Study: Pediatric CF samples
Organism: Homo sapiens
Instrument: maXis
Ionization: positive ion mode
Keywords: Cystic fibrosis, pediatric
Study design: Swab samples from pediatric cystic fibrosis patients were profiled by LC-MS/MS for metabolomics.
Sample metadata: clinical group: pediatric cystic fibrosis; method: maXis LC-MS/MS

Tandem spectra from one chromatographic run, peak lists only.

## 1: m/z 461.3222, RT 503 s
461.3250:100 458.3538:11 293.1330:8 109.1011:8 239.1747:7 155.0668:6 229.1216:6 379.3341:5 161.1277:5 333.1689:5

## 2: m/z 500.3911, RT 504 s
497.2694:100 441.2119:47 442.2131:46 385.1481:40 498.2802:26 497.3608:21 386.1508:18 443.2200:17 329.0937:15 165.0899:15

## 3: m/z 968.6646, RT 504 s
951.6359:100 952.6365:35 499.3753:25 497.2764:24 141.1617:20 495.2551:19 471.2620:8 496.2602:8 953.6177:7 131.0751:7

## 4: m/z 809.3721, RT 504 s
495.2545:100 337.1056:49 496.2651:19 497.2693:19 338.1003:16 184.0712:13 465.3317:9 493.3473:8 497.3426:7 177.2020:6

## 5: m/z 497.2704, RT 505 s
497.2684:100 441.2068:70 385.1458:41 442.2149:13 386.1508:10 329.0832:9 495.2613:7 269.1360:7 367.1354:7 365.1927:6

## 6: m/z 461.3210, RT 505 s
461.3195:100 459.3673:10 249.1683:6 422.3395:6 91.0545:5 417.2686:5 107.0844:5 201.1616:5 458.3490:5 119.0829:5

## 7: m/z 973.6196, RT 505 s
973.6202:100 499.3716:16 497.2749:12 498.2707:11 953.6363:11 952.6351:11 951.6419:8 230.2215:7 680.3308:6 807.1106:6

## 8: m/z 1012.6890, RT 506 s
995.6605:100 996.6718:68 997.6591:24 277.1587:12 273.2396:11 352.8959:11 594.5186:11 452.8903:10 503.2961:10 229.2182:10

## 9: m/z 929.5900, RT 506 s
929.5905:100 337.1000:29 927.4505:11 909.6234:9 908.6148:9 483.3782:8 926.5170:8 473.7311:6 616.4229:6 338.1037:5

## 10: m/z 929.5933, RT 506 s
929.5882:100 337.0985:19 927.4601:9 274.2488:9 909.6115:9 908.6161:6 556.6177:6 910.6350:5 739.5400:5 686.3156:5

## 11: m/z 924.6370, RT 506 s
922.0078:100 923.0091:31 907.6139:27 908.6058:8 177.1119:6 337.1030:4 909.6055:4 609.3171:3 273.2385:3 459.2797:3

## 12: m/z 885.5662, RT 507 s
885.5684:100 864.5876:9 117.0894:7 539.3506:5 883.5212:5 533.3690:4 432.4234:4 866.5836:4 435.3174:4 255.9348:4

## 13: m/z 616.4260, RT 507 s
616.4244:100 203.0515:75 337.1010:15 133.0866:13 204.0559:11 89.0601:9 280.2316:8 353.1882:8 297.7909:8 241.0486:7

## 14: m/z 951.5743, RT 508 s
951.5794:100 633.5079:5 464.5647:5 609.2750:4 163.0714:4 479.2192:4 609.3355:4 648.3313:4 714.4705:4 411.3651:4

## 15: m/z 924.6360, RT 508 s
922.0100:100 923.0120:23 907.6109:15 908.6157:10 609.3268:4 909.6243:4 337.1091:3 547.3297:2 257.0778:2 672.4513:2

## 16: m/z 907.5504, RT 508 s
907.5526:100 591.3152:7 411.3615:7 390.8792:6 367.2059:5 488.7117:5 695.5226:5 905.5241:5 557.5822:4 280.1713:4

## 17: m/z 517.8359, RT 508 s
515.3607:100 224.0233:15 307.2623:13 317.1696:13 134.0906:12 169.0262:12 251.0935:12 142.0885:10 261.1096:10 86.1013:9

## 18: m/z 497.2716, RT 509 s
497.2693:100 441.2088:74 385.1462:34 442.2109:22 329.0868:14 107.0841:7 495.3487:6 386.1464:6 269.1359:5 455.1628:5

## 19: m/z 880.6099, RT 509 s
863.5820:100 864.5820:29 301.1038:14 229.2236:12 565.2963:11 563.2855:10 565.3315:10 185.1952:10 567.3184:10 547.3243:10

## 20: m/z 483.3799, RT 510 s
483.3832:100 337.1130:16 480.3517:12 173.0720:11 481.3589:11 171.1216:11 95.0831:10 121.0991:9 167.1067:9 227.0387:9

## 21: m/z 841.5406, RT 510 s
841.5394:100 601.3058:11 411.1385:7 365.1303:6 337.1028:6 602.3168:5 367.1330:4 525.3752:4 603.3176:4 497.2695:4

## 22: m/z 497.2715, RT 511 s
497.2722:100 441.2078:76 385.1465:44 442.2158:17 386.1470:12 495.3419:10 383.2753:9 107.0837:9 329.0801:9 455.1711:9

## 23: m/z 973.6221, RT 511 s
973.6206:100 601.3111:38 952.6384:23 399.3078:9 953.6324:9 117.0926:9 133.0814:8 971.6716:8 367.1198:7 497.2770:7

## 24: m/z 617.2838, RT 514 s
617.2839:100 615.4216:29 203.0537:7 543.2026:6 120.0382:6 251.1839:5 411.3702:5 459.2703:5 109.1106:5 193.1566:5

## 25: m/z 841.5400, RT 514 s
841.5382:100 601.3093:76 602.3099:20 261.1314:12 603.3077:9 383.2688:6 419.2127:5 489.3384:5 551.2798:5 315.0911:4

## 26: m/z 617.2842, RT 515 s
617.2796:100 615.4195:24 614.4145:11 459.2745:8 614.4564:8 481.2489:7 599.4247:7 377.1953:7 203.0526:6 487.1658:6

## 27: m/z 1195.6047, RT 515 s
617.2875:100 618.2856:36 601.3082:17 619.2875:6 602.3110:4

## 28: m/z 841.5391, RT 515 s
841.5400:100 601.3104:70 602.3152:15 261.1326:12 820.5556:10 262.1334:8 163.0759:6 838.6250:6 184.0706:5 365.1410:5

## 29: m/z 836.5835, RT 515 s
819.5605:100 601.3091:65 141.1622:39 820.5566:30 503.3035:30 602.3142:28 261.1340:25 133.0853:24 184.0719:17 776.6018:15

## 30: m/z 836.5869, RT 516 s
819.5557:100 601.3121:42 820.5597:32 415.2436:23 229.2148:21 133.0862:17 273.2408:16 261.1281:12 602.3312:12 163.0776:11

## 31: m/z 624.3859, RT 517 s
262.9943:100 180.9898:49 319.0605:32 622.4459:29 234.9982:22 401.2795:17 237.0491:17 291.0622:17 412.3680:16 622.4031:15

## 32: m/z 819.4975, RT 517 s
819.4960:100 365.1337:29 481.2732:16 366.1369:12 133.0850:9 619.5883:8 503.2914:7 337.1038:6 817.4990:5 505.1877:5

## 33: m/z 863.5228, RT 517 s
863.5254:100 549.3038:3 861.5582:3 323.3866:3 860.6108:3 503.3472:3 365.1329:2 133.0863:2 789.4411:2 185.0772:2

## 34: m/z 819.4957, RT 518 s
819.4961:100 365.1337:22 479.2506:8 184.0744:6 481.2783:6 280.2570:5 237.1544:3 480.2662:3 221.1429:3 817.5251:3

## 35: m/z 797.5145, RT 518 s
797.5204:100 481.2778:58 483.3805:50 337.1030:18 482.2810:17 338.1090:14 184.0734:13 484.3842:11 367.1106:8 479.2593:7

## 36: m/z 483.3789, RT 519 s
483.3806:100 481.2719:25 481.3635:21 337.1152:12 481.3121:8 117.0888:8 233.1240:7 140.0695:6 138.0975:6 157.0997:6

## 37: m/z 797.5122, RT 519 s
797.5112:100 483.3817:31 337.1024:25 481.2740:16 482.2722:12 184.0738:11 484.3827:9 479.2635:7 481.3665:6 483.3086:6

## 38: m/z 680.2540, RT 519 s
365.1342:100 337.1037:37 366.1382:13 338.1082:11 367.1418:4 243.0995:3 339.1069:3

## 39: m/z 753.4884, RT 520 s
753.4898:100 184.0717:12 445.3193:8 436.2224:8 435.2073:8 751.4886:7 449.2484:7 337.0976:7 361.2682:6 365.1359:6

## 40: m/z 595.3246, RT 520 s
262.9957:100 180.9886:39 235.0013:23 319.0564:20 244.9845:13 198.9996:12 162.9803:11 375.1141:10 393.1263:9 449.1971:9

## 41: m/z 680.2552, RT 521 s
365.1346:100 337.1035:52 366.1396:25 338.1126:6 677.4787:3 677.4169:3 243.0981:2

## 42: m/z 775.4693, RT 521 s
775.4694:100 184.0728:43 337.1079:13 773.4246:12 773.5151:10 365.1280:9 772.5219:8 772.6346:7 463.2866:6 351.1391:5

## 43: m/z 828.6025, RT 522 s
309.2774:100 310.2829:20 133.0851:11 828.5948:7 515.2716:6 311.2887:6 177.1059:5 335.2880:5 184.0703:5 826.4145:4

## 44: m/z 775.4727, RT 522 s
775.4673:100 184.0711:34 337.1011:16 435.2194:12 157.0987:5 359.2161:5 445.1523:5 773.4655:5 365.1262:5 436.3068:4

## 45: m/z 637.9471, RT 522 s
337.1032:100 325.1972:94 115.0750:32 157.1237:13 338.1074:12 289.1978:12 326.2000:12 417.1676:11 283.2593:11 175.1343:9

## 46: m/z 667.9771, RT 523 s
365.1329:100 117.0913:69 283.2608:59 175.1339:58 325.1953:43 115.0746:33 666.4320:33 665.4389:32 233.1699:29 337.1040:29

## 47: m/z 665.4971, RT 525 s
175.1315:100 233.1724:63 365.1355:54 291.2148:35 117.0916:29 325.1950:29 186.1252:26 367.2691:21 663.4386:20 563.3750:16

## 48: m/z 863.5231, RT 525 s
551.3171:100 552.3211:25 863.5250:20 553.3275:3

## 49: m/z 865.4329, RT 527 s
551.3163:100 552.3194:30 863.5192:12 553.3229:6

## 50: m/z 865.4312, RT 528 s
551.3175:100 552.3184:30 863.5187:27 553.3249:7 863.6028:6 293.2095:4 549.3026:3 177.1130:3 521.3393:2 113.0729:2

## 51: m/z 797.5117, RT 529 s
797.5132:100 184.0763:19 337.1030:18 367.1064:10 446.3176:8 177.1383:8 725.5566:7 113.0626:6 195.0283:6 343.2686:6

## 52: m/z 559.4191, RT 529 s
559.4162:100 557.3670:13 209.1507:13 147.0464:10 149.1324:10 210.1595:9 235.1283:9 111.0408:8 100.1131:7 325.2052:7

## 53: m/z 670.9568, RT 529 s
670.9583:100 365.1305:35 389.2481:25 175.1305:23 447.2946:21 233.1766:21 337.0984:21 505.3378:20 186.1216:19 415.2578:16

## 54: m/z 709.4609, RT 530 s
365.1368:100 709.4635:94 366.1386:22 337.1039:15 357.2627:9 323.1004:9 313.2343:8 401.2940:8 707.4774:8 184.0701:6

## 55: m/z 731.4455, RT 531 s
731.4421:100 337.1017:7 184.0722:7 339.2861:4 415.2003:4 251.1228:4 142.9361:3 281.0485:3 729.4583:3 216.9909:3

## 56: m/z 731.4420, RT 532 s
731.4404:100 184.0723:10 337.1014:7 687.4456:4 729.5014:4 337.2716:4 164.9195:3 635.5734:3 554.4393:3 315.0606:3

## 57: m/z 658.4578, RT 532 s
658.4564:100 310.2802:22 365.1378:17 175.1321:16 133.0829:15 337.1108:14 169.0339:11 141.0524:11 655.4236:9 159.0775:9

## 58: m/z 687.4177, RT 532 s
687.4166:100 337.1017:6 685.4491:5 389.1761:5 338.1070:3 547.4617:3 685.3978:3 495.2481:3 547.5042:3 684.3843:3

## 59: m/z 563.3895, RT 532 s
207.1342:100 165.0879:22 207.0995:21 251.1200:19 267.1558:19 325.1988:10 215.1262:9 208.1339:8 309.2748:8 124.0470:7

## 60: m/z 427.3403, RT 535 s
427.3366:100 135.1140:12 105.0685:11 185.1300:11 217.1678:9 89.0614:9 195.1083:7 157.1081:7 181.0870:7 171.0772:6

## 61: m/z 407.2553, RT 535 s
164.9920:100 136.9989:77 283.2629:15 118.9884:15 284.2732:10 165.0320:10 157.1020:8 284.2555:8 107.0717:8 96.0886:8

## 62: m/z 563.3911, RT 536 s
309.2773:100 207.1345:58 310.2816:21 251.1246:19 207.0982:11 165.0880:10 267.1578:7 208.1359:4 561.3359:4 249.1446:3

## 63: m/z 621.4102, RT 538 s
621.4117:100 357.2629:29 257.0298:22 313.2334:21 295.0807:15 314.2339:15 337.1043:13 551.3099:12 323.1455:12 358.2705:12

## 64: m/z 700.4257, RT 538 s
184.0722:100 367.0677:27 349.0534:18 321.0595:10 339.2878:8 350.0562:8 233.1812:7 423.1270:7 697.4584:7 516.4690:7

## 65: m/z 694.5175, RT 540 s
233.1774:100 175.1321:96 117.0895:43 291.2150:32 407.3014:31 215.1454:30 389.2507:29 204.1512:28 292.2195:27 447.2888:22

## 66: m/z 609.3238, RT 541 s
327.2250:100 609.3195:82 309.2764:47 553.2583:25 328.2261:20 497.1971:14 395.3647:13 310.2799:12 479.2638:11 360.2656:10

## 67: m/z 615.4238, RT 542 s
615.4218:100 613.4291:25 275.1549:6 337.0998:6 323.1506:6 285.0259:6 239.0163:5 203.0214:5 149.0588:5 169.1203:5

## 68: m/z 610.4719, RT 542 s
327.2250:100 479.2574:48 309.2774:44 553.2620:33 507.2589:26 395.3654:24 508.2643:17 607.3996:15 480.2617:14 161.1308:11

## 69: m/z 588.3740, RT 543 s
237.0014:100 255.0125:75 209.0079:49 190.9974:23 311.0764:18 256.0154:9 238.0053:9 165.0157:8 210.0108:6 227.0154:6

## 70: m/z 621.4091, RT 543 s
621.4080:100 337.1043:78 313.2324:39 619.4332:36 357.2593:19 338.1093:18 184.0712:15 393.1949:14 211.0225:13 358.2669:12

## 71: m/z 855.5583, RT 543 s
855.5567:100 853.5331:19 184.0758:18 177.1074:14 211.1272:12 277.2169:11 505.3486:10 365.1330:10 483.3913:9 317.2448:9

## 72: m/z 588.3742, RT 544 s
237.0006:100 255.0121:52 209.0098:45 190.9936:21 163.0022:11 238.0056:10 311.0759:10 165.0168:8 444.3327:7 113.0583:7

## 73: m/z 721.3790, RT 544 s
721.3773:100 184.0718:23 337.1059:9 666.3181:9 719.4464:8 199.1295:6 665.3284:6 710.5334:6 325.1948:6 540.4509:6

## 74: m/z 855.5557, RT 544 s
855.5591:100 551.3153:18 283.2544:16 577.5180:13 853.4512:13 853.5665:13 184.0753:12 283.0204:11 576.5161:10 113.0971:10

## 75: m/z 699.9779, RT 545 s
184.0725:100 699.9757:60 175.1322:41 337.1039:39 233.1745:30 351.0670:29 339.2870:28 481.2042:28 611.3373:28 117.0915:27

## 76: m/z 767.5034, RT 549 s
767.5004:100 337.1036:51 184.0737:44 365.1396:21 199.1325:17 309.2836:17 262.9874:16 764.5666:11 765.4064:11 195.1377:10

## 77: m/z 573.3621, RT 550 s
257.0274:100 211.0224:35 183.0278:24 171.0285:19 571.3864:13 337.1086:9 239.0184:9 365.1334:8 165.0203:8 167.0348:8

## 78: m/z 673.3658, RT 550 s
673.3675:100 407.2029:31 184.0734:13 617.3003:12 618.3062:6 487.1821:4 133.0855:4 163.0710:4 408.2116:4 337.1009:4

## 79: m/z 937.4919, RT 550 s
595.3445:100 596.3452:39 597.3553:13 365.1348:8 922.6423:5 177.1118:5 623.3331:5 595.2365:4 226.9486:3 291.1944:3

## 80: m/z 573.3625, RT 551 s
257.0296:100 171.0277:39 211.0240:23 258.0320:18 183.0280:14 239.0189:13 337.1013:12 243.0143:11 262.1100:7 165.0217:7

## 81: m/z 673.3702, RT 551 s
673.3671:100 407.2023:53 184.0752:18 617.3057:16 408.2116:13 487.1720:11 543.2301:6 251.1249:4 175.1330:4 618.2993:4

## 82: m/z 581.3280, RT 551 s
581.3304:100 305.1342:21 479.2573:12 407.2122:10 149.1331:9 245.1982:9 525.2682:8 172.0302:8 481.2896:6 546.3524:6

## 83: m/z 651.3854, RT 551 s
337.1047:100 278.9882:37 297.0022:12 338.1072:12 207.0101:11 353.0673:9 232.9831:6 649.4728:6 260.9846:6 339.1107:5

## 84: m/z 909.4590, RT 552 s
595.3422:100 596.3435:40 593.3289:13 597.3408:8 907.6518:7 335.2243:7 355.2603:7 159.1241:6 219.1276:5 337.0953:5

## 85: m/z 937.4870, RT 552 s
595.3465:100 596.3533:36 593.3260:26 365.1381:13 937.4736:13 933.6572:10 594.3300:9 935.6010:8 803.4730:8 151.1240:8

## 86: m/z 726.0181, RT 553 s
175.1325:100 233.1768:78 447.2946:66 117.0913:65 505.3312:54 723.4708:48 313.2007:38 309.2192:34 621.4149:30 724.4780:29

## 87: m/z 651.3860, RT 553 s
337.1031:100 278.9881:85 338.1063:30 207.0051:18 297.0034:17 353.0587:16 335.0522:14 250.9994:9 409.1169:6 336.0485:6

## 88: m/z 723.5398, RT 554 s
175.1339:100 233.1732:93 184.0719:80 117.0907:66 721.3745:62 542.4395:46 291.2128:35 361.2721:29 447.2951:29 389.2460:28

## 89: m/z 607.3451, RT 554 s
607.3431:100 551.2783:30 605.3290:25 477.2081:13 505.2907:11 309.2726:10 553.2857:8 365.1254:7 185.1259:7 261.0551:7

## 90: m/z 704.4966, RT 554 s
184.0734:100 365.1346:59 542.4391:47 540.4595:30 541.4642:27 702.5129:20 543.4453:17 701.4305:15 377.3186:15 369.0772:14

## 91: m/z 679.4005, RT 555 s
679.4019:100 365.1336:47 337.1028:20 366.1364:10 338.1047:8 184.0723:8 309.2789:6 624.3448:5 623.3486:3 367.1394:2

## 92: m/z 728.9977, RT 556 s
728.9960:100 389.2507:37 447.2873:36 233.1712:32 175.1307:32 244.1623:31 157.1214:31 679.4500:30 117.0900:30 726.5150:30

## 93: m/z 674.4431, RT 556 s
305.0647:100 323.0755:100 379.1386:59 407.2030:57 277.0684:44 351.1450:40 435.2008:34 184.0697:33 279.1202:27 671.4780:27

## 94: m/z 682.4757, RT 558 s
679.3985:100 365.1349:77 680.4044:58 366.1360:51 337.1034:25 215.0182:25 271.0851:24 345.1516:21 338.1061:18 680.6193:18

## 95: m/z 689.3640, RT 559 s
689.3632:100 687.4949:59 184.0728:58 497.2716:45 479.2583:43 687.4155:21 423.2059:18 243.0855:15 550.5074:14 545.3029:12

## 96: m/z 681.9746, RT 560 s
365.1363:100 679.4046:42 337.1071:36 401.2100:19 662.6041:18 680.4459:15 680.4020:14 663.6179:14 271.0794:12 327.1530:10

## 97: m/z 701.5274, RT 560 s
184.0727:100 540.4599:39 541.4643:20 621.4167:18 339.2838:17 175.1321:11 117.0937:10 699.4565:9 309.2267:7 369.0732:7

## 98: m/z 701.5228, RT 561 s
184.0740:100 233.1710:21 540.4628:17 699.4358:15 377.3216:13 542.4558:12 541.4608:11 340.2920:11 699.5285:11 389.2474:10

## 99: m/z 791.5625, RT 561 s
184.0733:100 789.4892:23 791.5670:17 312.2932:15 787.5585:11 789.5476:10 139.0747:9 309.2872:9 606.5588:8 789.3766:8

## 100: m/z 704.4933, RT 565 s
184.0721:100 701.5401:29 701.4304:25 365.1356:23 367.0697:22 702.4445:21 702.5098:20 175.1323:19 701.3759:18 215.1450:18
